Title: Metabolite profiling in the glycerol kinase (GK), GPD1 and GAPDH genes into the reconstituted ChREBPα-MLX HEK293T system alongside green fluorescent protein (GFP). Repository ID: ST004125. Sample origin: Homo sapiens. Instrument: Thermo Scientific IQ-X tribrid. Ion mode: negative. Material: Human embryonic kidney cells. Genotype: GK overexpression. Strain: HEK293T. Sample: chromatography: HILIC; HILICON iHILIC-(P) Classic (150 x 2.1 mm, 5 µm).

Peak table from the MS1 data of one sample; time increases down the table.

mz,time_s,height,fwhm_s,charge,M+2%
222.011,234,2.6e4,25,-,-
116.035,235,2.1e5,6,-,-
74.025,235,1.9e5,6,-,-
258.079,235,1.5e5,6,-,-
452.170,235,1.3e5,6,-,-
172.061,235,1.0e5,9,-,-
196.072,235,1.0e5,7,-,-
199.072,235,8.8e4,4,-,-
133.050,235,8.6e4,4,-,-
150.023,235,7.5e4,4,-,-
189.077,235,5.8e4,4,-,-
231.068,235,4.9e4,4,-,-
142.051,235,4.4e4,6,-,-
144.066,235,4.3e4,6,-,-
130.051,235,4.3e4,7,-,-
144.030,235,3.4e4,6,-,-
164.035,235,3.0e4,4,-,-
163.061,235,2.7e4,9,-,-
326.081,235,2.6e4,6,-,-
100.040,235,2.1e4,6,-,-
259.119,235,1.9e4,4,-,-
178.018,235,1.9e4,10,-,-
287.107,235,1.7e4,6,-,-
217.052,237,2.1e5,6,-,-
152.002,237,2.0e5,6,-,-
201.057,237,1.9e5,4,-,-
162.023,237,1.0e5,6,-,-
288.120,237,7.9e4,6,-,-
344.146,237,6.9e4,7,-,-
305.117,237,6.8e4,6,-,-
139.051,237,4.9e4,4,-,-
112.040,237,3.7e4,25,-,-
164.071,237,3.6e4,9,-,-
159.030,237,2.4e4,6,-,-
327.167,237,2.3e4,9,-,-
117.056,237,2.3e4,18,-,-
134.047,238,7.2e4,13,1,-
293.099,238,6.8e4,4,-,-
331.055,238,5.3e4,4,-,-
131.010,238,5.3e4,4,-,-
87.045,238,5.0e4,9,-,-
189.057,238,4.7e4,7,-,-
315.080,238,3.8e4,4,-,-
187.072,238,3.0e4,7,-,-
184.001,238,3.0e4,4,-,-
147.043,238,2.0e4,4,-,-
168.028,238,1.5e4,6,-,-
245.971,238,1.4e4,4,-,-
300.120,238,1.4e4,7,-,-
161.009,238,1.3e4,6,-,-
131.035,238,1.3e4,6,-,-
84.045,238,1.3e4,4,-,-
235.039,239,1.2e5,6,-,-
420.198,239,6.2e4,11,1,-
91.040,239,1.8e4,8,-,-
155.010,241,1.7e5,8,1,-
111.020,241,1.4e5,8,1,-
229.083,241,1.3e5,8,1,-
212.007,241,8.2e4,6,-,-
206.082,241,6.0e4,8,1,-
266.103,241,4.7e4,8,1,-
282.134,241,3.3e4,9,1,-
270.812,241,2.8e4,78,-,-
257.066,241,2.3e4,9,-,-
185.056,241,1.9e4,12,-,-
501.665,241,1.7e4,17,1,-
247.093,241,1.6e4,11,-,-
175.061,243,1.3e5,14,1,-
116.017,243,4.0e4,12,-,-
318.130,243,2.3e4,8,-,-
343.096,243,2.0e4,8,-,-
283.264,243,1.8e4,81,-,-
194.906,243,1.7e4,9,-,-
160.007,243,1.6e4,12,-,-
215.103,243,1.5e4,27,-,-
251.059,243,1.5e4,8,-,-
239.140,243,1.5e4,15,-,-
306.076,243,1.4e4,9,-,-
292.140,244,1.9e5,9,1,-
172.098,244,8.1e4,9,1,-
309.112,244,3.4e4,9,-,-
146.028,244,1.7e4,14,-,-
248.150,244,1.4e4,9,-,-
185.082,246,4.7e4,9,-,-
418.138,246,2.3e4,6,-,-
275.047,247,5.7e4,6,-,-
255.233,247,3.9e4,84,-,-
259.073,247,3.9e4,8,-,-
369.061,247,2.6e4,6,-,-
174.077,247,2.4e4,8,-,-
243.062,247,2.2e4,13,-,-
172.991,247,1.9e4,8,-,-
411.056,247,1.4e4,15,-,-
258.109,247,1.2e4,8,-,-
251.078,249,3.5e4,12,-,-
170.997,249,2.7e4,24,-,-
564.223,249,2.5e4,12,-,-
147.066,249,2.2e4,16,-,-
79.957,249,1.8e4,9,-,-
157.123,249,1.6e4,81,-,-
123.902,249,1.5e4,37,-,-
467.181,249,1.4e4,12,-,-
212.075,249,1.2e4,27,-,-
593.691,249,1.2e4,6,-,-
481.160,250,6.6e4,9,1,-
448.179,250,4.8e4,42,1,-
568.229,250,1.9e4,15,-,-
89.018,250,1.3e4,13,-,-
513.146,252,1.8e5,15,1,18
497.172,252,1.2e5,18,1,9
372.104,252,2.6e4,12,-,-
295.807,252,1.6e4,30,-,-
128.046,253,1.2e5,9,-,-
404.090,253,9.7e4,12,1,10
128.026,253,9.5e4,9,-,-
128.049,253,5.8e4,6,-,-
128.050,253,3.8e4,7,-,-
483.176,253,3.3e4,9,-,-
85.029,253,2.9e4,13,-,-
89.032,253,2.6e4,13,-,-
140.072,253,2.2e4,69,-,-
116.928,253,2.0e4,25,-,-
245.078,253,1.6e4,12,-,-
658.297,253,1.6e4,12,-,-
103.999,253,1.4e4,9,-,-
419.042,253,1.3e4,15,-,-
136.007,253,1.3e4,6,-,-
89.014,253,1.3e4,4,-,-
89.034,253,1.2e4,24,-,-
530.238,255,4.5e4,16,-,-
487.649,255,1.7e4,10,-,-
374.120,255,1.6e4,10,-,-
82.030,256,2.1e5,9,-,-
279.060,256,1.7e5,10,1,-
227.960,256,1.4e5,12,1,-
464.182,256,1.3e5,7,1,-
265.148,256,1.3e5,16,1,-
388.116,256,8.0e4,13,1,-
339.123,256,7.0e4,9,1,-
247.093,256,6.4e4,6,-,-
95.980,256,5.1e4,74,-,-
328.045,256,5.0e4,7,-,-
128.419,256,5.0e4,9,-,-
71.014,256,4.7e4,9,-,-
80.965,256,4.5e4,13,-,-
127.653,256,4.5e4,9,-,-
96.977,256,4.2e4,10,-,-
485.192,256,3.4e4,7,-,-
330.130,256,3.1e4,21,-,-
78.959,256,3.0e4,9,-,-
103.015,256,2.9e4,9,-,-
355.127,256,2.8e4,13,-,-
343.097,256,2.6e4,6,-,-
93.035,256,2.5e4,13,-,-
201.113,256,2.5e4,22,-,-
77.970,256,2.4e4,9,-,-
98.967,256,2.2e4,24,-,-
114.936,256,2.0e4,12,-,-
149.994,256,1.8e4,84,-,-
302.000,256,1.7e4,12,-,-
110.025,256,1.6e4,48,-,-
243.124,256,1.4e4,12,-,-
115.004,256,1.4e4,15,-,-
171.139,256,1.3e4,27,-,-
84.009,256,1.3e4,13,-,-
123.045,256,1.3e4,32,-,-
664.171,256,1.3e4,9,-,-
86.025,256,1.3e4,10,-,-
209.950,256,1.3e4,12,-,-
176.002,258,1.2e5,7,-,-
253.050,258,9.1e4,7,-,-
119.035,258,6.1e4,9,-,-
224.093,258,3.7e4,7,-,-
96.009,258,3.6e4,52,-,-
188.045,258,2.6e4,7,-,-
296.100,258,1.9e4,10,-,-
322.114,260,2.0e5,9,1,-
165.991,260,7.1e4,37,-,-
560.212,260,5.1e4,9,1,-
173.082,260,3.9e4,6,-,-
208.028,260,3.7e4,7,-,-
129.019,260,1.6e4,24,-,-
101.061,260,1.5e4,74,-,-
189.040,262,1.9e5,7,1,-
360.071,262,2.2e4,7,-,-
384.081,262,1.9e4,7,-,-
368.107,262,1.9e4,6,-,-
477.163,262,1.6e4,7,-,-
540.204,262,1.6e4,6,-,-
159.066,262,1.4e4,16,-,-
199.072,263,7.5e4,10,-,-
146.038,263,5.2e4,6,-,-
196.073,263,3.7e4,13,-,-
493.137,263,2.5e4,7,-,-
435.173,263,2.2e4,6,-,-
218.080,263,2.1e4,9,-,-
250.108,263,1.5e4,7,-,-
173.093,263,1.3e4,7,-,-
75.009,265,7.5e4,9,-,-
301.085,266,1.7e5,7,1,15
84.045,266,1.3e5,9,1,-
72.045,266,9.5e4,12,-,-
244.063,266,8.9e4,9,1,-
230.048,266,4.7e4,7,-,-
300.088,266,4.2e4,7,-,-
313.044,266,3.1e4,12,-,-
422.100,266,2.6e4,10,-,-
243.067,266,2.4e4,7,-,-
274.074,266,1.8e4,10,-,-
406.126,266,1.7e4,10,-,-
70.030,266,1.4e4,12,-,-
229.051,266,1.3e4,6,-,-
331.054,266,1.3e4,6,-,-
173.057,268,5.9e4,7,-,-
297.070,268,3.1e4,12,1,-
304.084,269,9.7e4,7,1,-
146.039,269,6.9e4,10,-,-
692.321,269,6.3e4,10,1,12
193.071,269,3.5e4,12,-,-
135.066,269,2.2e4,10,-,-
128.022,269,1.9e4,10,-,-
277.123,269,1.9e4,10,-,-
187.042,271,2.0e5,7,-,-
73.029,271,5.3e4,13,-,-
218.103,271,5.3e4,10,-,-
186.045,271,4.7e4,7,-,-
190.072,271,2.5e4,10,-,-
247.063,271,2.4e4,10,-,-
307.084,271,2.3e4,6,-,-
144.103,271,1.9e4,12,-,-
113.024,271,1.7e4,18,-,-
74.026,271,1.6e4,7,-,-
321.109,271,1.5e4,6,-,-
272.150,271,1.2e4,18,-,-
103.055,271,1.2e4,6,-,-
297.009,272,1.6e5,19,1,96
128.029,272,1.5e5,7,-,-
139.051,272,8.3e4,7,-,-
89.021,272,6.5e4,12,-,-
271.960,272,6.1e4,9,-,-
227.970,272,6.0e4,21,-,-
273.957,272,5.9e4,7,-,-
140.919,272,5.2e4,13,-,-
165.069,272,4.5e4,9,-,-
72.009,272,3.9e4,7,-,-
207.961,272,1.5e4,12,-,-
150.017,274,7.1e4,18,-,-
185.057,274,4.9e4,7,-,-
142.917,274,4.0e4,13,-,-
268.996,274,3.7e4,7,-,-
266.998,274,3.5e4,7,-,-
425.171,274,1.7e4,9,-,-
169.062,274,1.5e4,9,-,-
209.959,274,1.4e4,12,-,-
145.062,274,1.3e4,7,-,-
283.068,275,2.5e4,9,-,-
225.972,277,5.6e4,21,-,-
120.012,277,1.7e4,10,-,-
145.050,277,1.2e4,13,-,-
128.031,278,6.7e4,9,-,-
113.061,278,1.9e4,9,-,-
282.993,281,1.2e5,8,1,85
185.022,281,1.5e4,9,-,-
173.057,283,1.0e5,9,1,-
441.166,283,7.3e4,9,1,-
310.096,283,2.3e4,9,-,-
157.025,284,2.0e5,9,-,-
113.036,284,8.8e4,9,-,-
176.072,284,3.4e4,11,-,-
96.977,284,2.5e4,29,-,-
155.046,286,3.4e4,11,-,-
275.047,286,3.0e4,24,-,-
246.044,286,1.7e4,9,-,-
217.073,286,1.3e4,11,-,-
411.127,286,1.2e4,9,-,-
259.073,287,2.7e4,33,-,-
116.960,289,4.8e4,35,-,-
166.054,290,9.0e4,38,1,-
114.056,290,8.6e4,58,-,-
121.029,290,3.5e4,81,-,-
165.019,290,3.2e4,75,-,-
514.672,290,2.5e4,11,2,-
278.124,290,1.4e4,11,-,-
123.902,290,1.2e4,21,-,-
76.970,292,1.0e5,18,-,-
140.996,292,4.6e4,44,-,-
501.665,292,3.8e4,8,2,-
170.997,292,3.0e4,17,-,-
254.698,292,2.1e4,15,-,-
184.002,292,1.8e4,23,-,-
411.056,292,1.2e4,18,-,-
245.971,292,1.2e4,15,-,-
126.905,293,5.7e4,69,-,-
320.092,293,1.5e4,11,-,-
500.657,293,1.3e4,8,2,-
146.049,295,9.4e4,5,-,-
315.081,295,1.8e4,9,-,-
389.125,299,6.5e4,8,1,-
84.045,299,5.2e4,8,-,-
146.041,299,4.4e4,24,-,-
487.649,299,4.2e4,8,-,-
171.066,299,3.4e4,18,-,-
100.986,299,3.0e4,11,-,-
168.028,299,2.8e4,18,-,-
122.968,299,2.1e4,6,-,-
170.080,299,1.5e4,8,-,-
488.151,299,1.2e4,12,-,-
158.082,301,1.1e5,9,1,-
101.024,301,1.0e5,9,-,-
71.014,301,3.0e4,9,-,-
152.023,301,2.8e4,11,-,-
344.067,301,1.4e4,11,-,-
173.008,301,1.2e4,8,-,-
298.079,302,4.6e4,14,1,-
225.024,302,2.4e4,7,-,-
221.012,302,2.2e4,7,-,-
108.020,302,1.7e4,11,-,-
276.089,302,1.6e4,11,-,-
295.050,302,1.6e4,11,-,-
130.091,304,1.9e5,8,1,25
146.051,304,9.4e4,21,1,3
146.052,304,6.7e4,12,-,-
267.073,304,5.9e4,9,1,-
311.024,304,1.8e4,9,-,-
269.054,304,1.8e4,11,-,-
94.982,304,1.5e4,56,-,-
94.983,304,1.2e4,42,-,-
178.072,305,4.2e4,9,-,-
301.085,305,2.5e4,9,-,-
152.048,307,2.8e4,9,-,-
146.055,307,2.1e4,15,-,-
154.045,307,1.2e4,8,-,-
204.004,309,1.4e4,14,-,-
131.091,310,1.5e5,6,-,-
196.073,313,5.1e4,18,-,-
134.074,313,4.1e4,8,-,-
136.071,313,1.2e4,8,-,-
184.098,315,1.7e5,8,1,-
233.078,315,1.3e5,15,1,-
197.808,315,6.1e4,18,-,-
228.010,315,4.8e4,17,-,-
230.007,315,1.9e4,17,-,-
224.023,315,1.9e4,9,-,-
95.061,315,1.2e4,9,-,-
158.082,316,7.6e4,11,1,-
169.834,316,5.5e4,11,-,-
256.094,316,5.3e4,14,1,-
195.811,316,4.9e4,18,-,-
167.836,316,4.2e4,11,-,-
199.805,316,3.1e4,18,-,-
195.044,316,2.9e4,12,-,-
171.831,316,2.6e4,11,-,-
685.200,316,2.1e4,8,1,-
130.092,318,1.0e5,14,-,-
159.077,318,5.6e4,11,-,-
266.089,318,4.8e4,9,1,-
302.066,318,4.0e4,9,-,-
131.084,318,3.5e4,11,-,-
292.104,318,1.8e4,24,-,-
304.063,318,1.4e4,11,-,-
244.094,318,1.3e4,15,-,-
275.103,319,2.3e4,9,-,-
199.038,319,2.0e4,9,-,-
208.939,319,1.6e4,14,-,-
321.109,321,5.9e4,9,-,-
327.102,321,1.7e4,6,-,-
307.130,321,1.4e4,8,-,-
215.033,322,1.5e5,24,-,-
120.012,322,4.6e4,27,-,-
241.119,322,4.2e4,18,1,-
170.997,322,3.5e4,26,-,-
364.151,322,1.8e4,9,-,-
361.007,322,1.3e4,12,-,-
185.093,324,8.9e4,14,1,-
215.103,324,8.3e4,14,1,-
217.030,324,5.4e4,24,-,-
287.125,324,4.7e4,9,-,-
100.040,324,3.9e4,15,-,-
322.114,324,3.7e4,12,-,-
286.069,324,3.2e4,8,-,-
738.341,324,3.1e4,11,1,-
416.149,324,2.0e4,11,-,-
266.151,324,1.4e4,23,-,-
317.135,324,1.3e4,12,-,-
169.062,325,1.2e5,11,1,-
237.124,325,1.1e5,26,1,-
127.051,325,8.0e4,12,-,-
184.020,325,4.5e4,15,-,-
163.018,325,4.5e4,21,-,-
125.072,325,4.3e4,11,-,-
201.053,325,3.6e4,8,-,-
194.906,325,2.2e4,29,-,-
188.070,325,2.1e4,11,-,-
143.082,325,2.1e4,12,-,-
170.046,325,1.9e4,11,-,-
186.017,325,1.8e4,15,-,-
424.139,325,1.8e4,12,-,-
242.103,325,1.4e4,29,-,-
235.109,325,1.3e4,26,-,-
273.145,325,1.3e4,12,-,-
